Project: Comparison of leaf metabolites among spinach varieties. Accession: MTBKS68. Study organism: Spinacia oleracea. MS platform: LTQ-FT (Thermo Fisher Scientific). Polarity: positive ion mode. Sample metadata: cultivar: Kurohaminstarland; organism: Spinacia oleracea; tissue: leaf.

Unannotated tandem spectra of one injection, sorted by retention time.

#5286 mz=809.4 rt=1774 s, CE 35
379.2	7
409.2	9
569.4	10
596.4	10
652.4	16
677.5	8
679.6	8
680.7	33
681.4	10
697.4	9
698.0	16
712.5	8
735.6	24
747.7	8
761.0	34
764.7	8
773.5	23
780.4	100
781.4	43
790.3	12
791.2	50
792.4	19

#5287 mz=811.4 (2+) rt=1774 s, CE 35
665.8	6
666.5	10
680.1	51
681.0	10
722.3	5
723.1	12
727.7	5
736.6	100
737.4	18
788.2	19
793.2	7
794.1	5
1065.4	6
1066.5	5
1164.4	13
1165.5	12
1221.5	6
1222.5	6

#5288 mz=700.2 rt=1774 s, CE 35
260.2	11
261.2	7
314.0	5
331.1	6
332.1	10
333.1	4
347.1	96
348.2	100
353.0	13
354.1	16

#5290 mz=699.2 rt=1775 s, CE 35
260.1	8
314.0	5
331.1	7
347.0	100
353.1	14

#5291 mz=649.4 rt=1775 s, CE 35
203.2	25
207.3	8
317.3	39
345.1	100
347.1	8
396.1	11
407.5	11
437.2	16
445.8	18
457.2	13
457.9	21
473.2	37
487.4	20
490.1	15
521.0	21
527.9	21
529.4	42
592.4	11
598.9	12
626.3	36
631.3	38
635.4	14

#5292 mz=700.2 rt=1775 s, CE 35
260.1	9
261.1	9
314.1	5
315.1	6
331.1	7
332.1	10
347.1	100
348.1	96
353.0	14
354.1	14

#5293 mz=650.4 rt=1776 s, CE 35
221.0	8
262.1	7
274.1	12
291.2	25
312.3	11
344.9	12
346.2	65
396.5	17
422.6	15
449.5	7
473.2	7
498.0	14
514.6	10
522.3	14
531.5	40
550.3	6
594.3	6
600.2	11
604.8	28
618.2	18
632.2	100
633.3	18

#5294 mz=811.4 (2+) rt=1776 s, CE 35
666.2	16
666.8	5
680.2	58
680.9	14
722.8	12
723.5	4
728.0	7
736.7	100
737.4	34
788.5	22
793.3	7
794.0	8
1065.5	5
1066.4	8
1164.4	12
1165.5	21
1166.6	6
1222.5	9

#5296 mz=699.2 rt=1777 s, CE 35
260.1	8
314.1	5
331.1	7
347.1	100
353.1	15

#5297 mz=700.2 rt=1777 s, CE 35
260.1	8
261.2	7
314.1	5
315.1	4
331.2	6
332.1	9
347.1	100
348.1	98
353.0	15
354.0	13

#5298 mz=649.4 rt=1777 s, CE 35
186.8	7
203.6	11
280.0	12
325.2	7
329.2	55
344.9	100
381.1	9
393.4	18
411.4	6
455.1	38
457.1	17
472.9	72
516.0	7
520.6	6
557.2	12
576.2	17
595.0	22
602.8	43
605.3	13
617.2	8
631.1	29
636.2	6

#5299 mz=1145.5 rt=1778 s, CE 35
860.4	100
930.4	61
983.4	49
1013.5	36
1102.0	52

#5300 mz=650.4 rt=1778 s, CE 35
255.2	41
334.0	95
346.0	22
360.3	9
362.3	26
434.2	41
437.3	10
439.3	62
441.6	24
473.2	11
474.2	48
488.1	27
561.1	100
603.6	60
614.1	50
632.2	12
634.3	57

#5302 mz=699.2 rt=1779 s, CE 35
260.1	8
314.0	5
331.0	6
347.1	100
353.0	14

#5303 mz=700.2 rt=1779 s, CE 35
260.1	9
261.2	8
314.2	6
331.1	7
332.1	10
347.1	100
348.1	96
353.1	14
354.0	12

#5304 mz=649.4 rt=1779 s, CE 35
203.3	12
215.3	17
311.1	16
328.9	25
330.1	14
345.2	65
399.2	39
409.2	17
424.0	21
450.9	30
455.1	8
463.1	11
473.4	7
552.5	6
555.3	14
559.0	8
612.3	11
613.7	26
617.3	20
631.2	100
633.7	13
635.4	43

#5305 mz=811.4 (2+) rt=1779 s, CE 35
666.2	11
680.3	54
722.8	12
723.5	5
728.5	4
736.9	100
788.4	16
793.3	4
793.9	5
1065.5	4
1066.5	8
1164.7	9
1165.5	16
1166.5	4
1222.6	8

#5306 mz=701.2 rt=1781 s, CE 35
260.1	12
261.1	11
262.2	5
314.1	5
316.1	5
331.1	5
332.2	7
333.1	12
347.1	97
348.1	96
349.1	100
353.1	13
354.0	16
355.1	17

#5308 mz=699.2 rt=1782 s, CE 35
260.1	9
314.1	4
331.0	6
347.1	100
353.0	14

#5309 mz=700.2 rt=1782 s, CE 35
260.1	11
261.2	9
314.1	4
331.1	6
332.1	9
347.1	94
348.0	100
353.1	17
354.1	14

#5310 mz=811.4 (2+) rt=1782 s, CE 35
308.2	5
666.1	17
666.9	4
680.2	65
681.0	18
722.9	12
723.5	6
727.9	8
736.8	100
737.4	36
788.6	26
793.4	9
794.1	8
802.3	5
995.4	4
1065.5	6
1066.5	8
1164.5	11
1165.5	25
1166.6	8
1222.7	8

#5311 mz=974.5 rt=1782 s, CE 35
312.0	100
938.8	40

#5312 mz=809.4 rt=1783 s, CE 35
379.2	20
396.3	13
492.2	30
602.9	10
621.3	24
662.4	19
664.5	28
667.5	12
678.9	11
680.4	60
681.2	14
681.8	10
735.5	20
742.1	11
763.4	10
764.6	10
773.1	16
779.8	31
780.4	100
781.4	58
791.5	49
795.0	17

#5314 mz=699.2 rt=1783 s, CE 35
260.1	10
314.2	4
331.1	6
347.1	100
353.0	15

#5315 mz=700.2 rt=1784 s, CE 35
260.1	11
261.1	7
314.2	5
315.1	5
331.0	6
332.1	10
347.1	91
348.1	100
353.0	15
354.1	14

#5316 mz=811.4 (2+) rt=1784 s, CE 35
666.2	17
666.9	6
680.3	67
722.8	14
723.5	5
728.0	9
736.7	100
737.5	31
788.3	14
789.0	6
793.2	5
793.8	10
1065.4	4
1066.5	7
1164.5	8
1165.5	19
1166.4	6
1222.6	10

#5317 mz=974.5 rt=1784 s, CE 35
503.3	64
602.0	43
665.4	15
666.2	18
789.4	31
827.2	100
942.7	29
956.8	31

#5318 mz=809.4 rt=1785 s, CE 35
338.3	9
379.3	10
392.6	12
396.3	13
458.9	13
492.3	10
531.8	8
552.3	10
648.4	9
680.3	26
697.5	34
698.5	15
738.8	17
743.3	15
758.6	11
763.6	12
780.3	100
781.5	45
782.3	27
788.7	18
790.3	52
791.3	41

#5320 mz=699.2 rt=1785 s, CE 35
260.2	8
314.0	5
331.1	6
347.1	100
353.0	14

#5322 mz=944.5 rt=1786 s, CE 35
563.1	46
592.2	100
614.0	44
774.1	23
782.2	50
792.1	84
897.4	65

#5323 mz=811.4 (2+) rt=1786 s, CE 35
666.2	11
680.2	51
680.9	11
722.7	10
736.9	100
788.3	16
789.1	6
793.2	7
1065.6	5
1066.5	4
1164.4	8
1165.5	15
1166.7	5
1221.5	4
1222.5	7

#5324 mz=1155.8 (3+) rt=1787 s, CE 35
1060.8	36
1063.7	18
1070.8	16
1074.3	29
1080.9	18
1084.7	21
1087.9	31
1093.5	63
1094.4	14
1097.4	14
1107.5	21
1108.3	20
1111.7	16
1117.5	86
1118.4	17
1123.3	56
1126.7	100
1132.4	26
1141.3	32
1395.7	15
1502.5	45
1640.0	18

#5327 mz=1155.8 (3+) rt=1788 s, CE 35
1014.6	18
1064.8	26
1079.0	20
1093.6	54
1100.0	33
1107.3	19
1108.4	19
1111.6	37
1117.3	47
1118.0	26
1118.9	26
1120.3	22
1123.1	100
1126.6	83
1132.3	23
1135.6	25
1137.6	27
1141.3	18
1396.0	24
1501.9	40
1502.7	15
1551.7	19

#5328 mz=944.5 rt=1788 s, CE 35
729.4	16
845.5	19
926.5	66
927.7	100

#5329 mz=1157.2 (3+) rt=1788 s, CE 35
1085.1	27
1088.3	20
1090.8	13
1094.0	49
1103.3	13
1108.8	24
1111.7	25
1114.5	18
1117.6	62
1118.2	18
1119.0	20
1121.1	35
1123.6	100
1126.5	16
1127.1	75
1133.0	25
1135.6	37
1141.6	27
1396.2	24
1502.4	27
1503.1	30
1640.4	21

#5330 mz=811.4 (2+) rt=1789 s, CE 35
666.4	15
680.2	59
680.9	21
722.8	14
723.4	6
727.9	5
736.8	100
737.4	31
738.1	6
788.4	22
789.1	7
793.6	12
1066.6	6
1164.5	8
1165.5	19
1166.6	4
1222.4	9

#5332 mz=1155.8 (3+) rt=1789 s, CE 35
1055.0	22
1074.0	25
1078.9	43
1082.0	24
1084.2	28
1088.3	28
1093.5	54
1095.4	20
1101.6	28
1107.4	21
1108.4	34
1111.6	56
1114.0	21
1117.5	97
1120.5	33
1121.2	33
1123.2	100
1126.6	98
1135.1	37
1141.6	35
1502.3	53
1639.9	24

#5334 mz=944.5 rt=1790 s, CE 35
614.3	46
676.7	30
816.3	53
828.4	100
852.0	21
900.9	35
926.7	35

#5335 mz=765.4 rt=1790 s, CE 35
339.3	6
576.0	14
598.0	28
687.3	17
694.7	28
719.2	32
720.2	24
721.8	90
733.4	25
747.3	100

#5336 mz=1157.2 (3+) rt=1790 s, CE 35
1084.6	16
1087.6	15
1089.2	16
1090.6	19
1094.3	26
1094.9	18
1102.3	27
1103.1	17
1104.2	19
1107.9	23
1112.0	48
1113.2	16
1114.4	21
1117.8	83
1118.9	39
1121.4	39
1123.0	27
1123.8	99
1127.0	100
1141.6	35
1503.1	17
1640.7	29

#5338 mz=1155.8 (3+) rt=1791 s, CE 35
1074.1	18
1084.6	15
1087.8	34
1089.4	14
1094.0	26
1097.6	15
1101.9	13
1107.4	25
1108.6	13
1111.7	19
1112.4	24
1114.1	24
1117.4	91
1118.2	21
1120.4	21
1121.1	19
1123.4	48
1126.7	100
1139.2	15
1141.2	12
1395.7	18
1502.3	37

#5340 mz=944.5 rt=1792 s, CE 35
711.4	33
731.6	100
764.5	53
926.1	9

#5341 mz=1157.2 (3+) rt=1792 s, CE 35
1085.1	15
1088.2	35
1093.9	57
1094.8	14
1101.8	15
1103.5	19
1108.4	26
1111.9	26
1114.1	37
1115.0	15
1117.3	17
1118.0	45
1121.2	34
1123.6	100
1126.5	32
1127.2	64
1135.5	44
1136.4	20
1141.6	45
1502.2	20
1503.0	31
1640.4	23

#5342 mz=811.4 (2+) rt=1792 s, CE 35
666.4	16
680.4	50
723.0	14
728.0	6
736.9	100
788.5	14
793.7	7
1066.5	7
1164.5	5
1165.6	15
1222.5	8

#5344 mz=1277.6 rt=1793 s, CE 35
514.4	100

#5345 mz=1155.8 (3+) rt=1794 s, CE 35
677.3	14
1062.5	15
1066.2	15
1070.3	24
1080.0	19
1093.6	56
1101.8	21
1102.7	14
1108.3	27
1111.0	24
1113.7	19
1117.2	46
1117.9	25
1120.4	18
1121.2	30
1123.0	66
1126.8	100
1135.6	17
1141.5	29
1395.7	38
1502.6	40
1611.2	16

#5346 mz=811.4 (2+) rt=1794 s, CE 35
666.2	10
680.2	37
680.9	14
722.7	11
723.4	6
728.2	4
736.9	100
788.4	14
793.6	7
1066.5	6
1164.6	6
1165.5	13
1166.6	4
1222.5	7

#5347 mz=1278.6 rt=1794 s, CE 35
953.9	23
976.1	100

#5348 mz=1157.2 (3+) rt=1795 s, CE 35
1070.6	12
1084.4	14
1085.3	14
1088.1	11
1093.5	24
1094.2	27
1108.3	12
1112.3	13
1117.7	78
1120.9	18
1121.7	23
1123.5	100
1126.4	23
1127.2	49
1132.2	14
1133.2	16
1135.6	25
1139.0	16
1141.3	28
1395.9	11
1502.8	49
1640.5	20

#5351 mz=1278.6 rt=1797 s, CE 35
806.3	100
1175.0	89
1220.8	63

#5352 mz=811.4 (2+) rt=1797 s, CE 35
666.2	18
680.2	53
680.8	19
722.9	20
728.0	7
736.7	100
737.4	36
788.5	24
793.6	12
995.5	4
1065.4	4
1066.5	8
1164.5	8
1165.5	20
1221.5	5
1222.6	11

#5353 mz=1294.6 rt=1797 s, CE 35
839.3	100
899.6	25

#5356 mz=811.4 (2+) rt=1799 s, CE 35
666.2	13
679.8	10
680.5	53
723.0	14
728.5	5
736.8	100
737.6	32
788.3	16
789.1	7
793.5	8
1065.6	4
1066.4	5
1164.5	9
1165.5	15
1166.6	8
1222.5	6

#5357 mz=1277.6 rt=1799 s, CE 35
1149.5	77
1259.7	100

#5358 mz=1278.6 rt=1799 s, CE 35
1166.7	100

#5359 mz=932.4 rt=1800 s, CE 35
374.5	18
404.8	27
677.0	19
714.4	45
733.7	73
765.4	25
790.1	48
795.7	52
799.8	31
842.1	91
852.2	28
858.5	25
860.8	100
865.4	37
898.5	40
905.6	61
907.5	37
908.5	49
915.7	27

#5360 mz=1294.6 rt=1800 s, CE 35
899.9	100
931.4	18
967.0	57

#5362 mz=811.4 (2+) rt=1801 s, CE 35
665.9	5
666.5	13
680.2	52
680.9	20
723.0	16
727.8	6
736.7	100
737.3	35
788.5	26
793.2	6
794.1	7
1065.4	5
1066.5	10
1164.4	8
1165.5	20
1166.6	5
1221.6	4
1222.6	10

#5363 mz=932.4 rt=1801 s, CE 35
610.0	6
738.6	11
799.4	7
800.1	8
804.0	10
827.5	10
828.3	6
842.2	12
851.8	12
856.7	6
861.2	31
875.3	6
880.0	7
894.0	9
896.9	28
898.8	100

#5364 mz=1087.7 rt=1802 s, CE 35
760.9	18
766.3	20
794.4	17
804.1	19
809.3	18
812.2	20
818.9	20
837.2	30
855.4	27
860.9	69
898.8	100
917.3	28
918.1	47
935.2	32
941.8	29
958.4	16
965.3	16
979.7	22
981.0	18
985.2	30
1026.3	21
1052.5	24

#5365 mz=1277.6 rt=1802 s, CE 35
1045.5	100

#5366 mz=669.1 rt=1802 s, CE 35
230.2	5
269.2	10
314.0	5
323.1	12
331.0	4
347.1	100

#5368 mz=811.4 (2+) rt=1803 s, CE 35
666.1	13
680.1	54
681.0	9
722.4	7
723.1	10
727.6	4
736.6	100
737.4	17
788.1	17
793.1	7
794.0	5
1065.4	7
1066.5	4
1164.5	15
1165.5	11
1221.5	6
1222.4	5
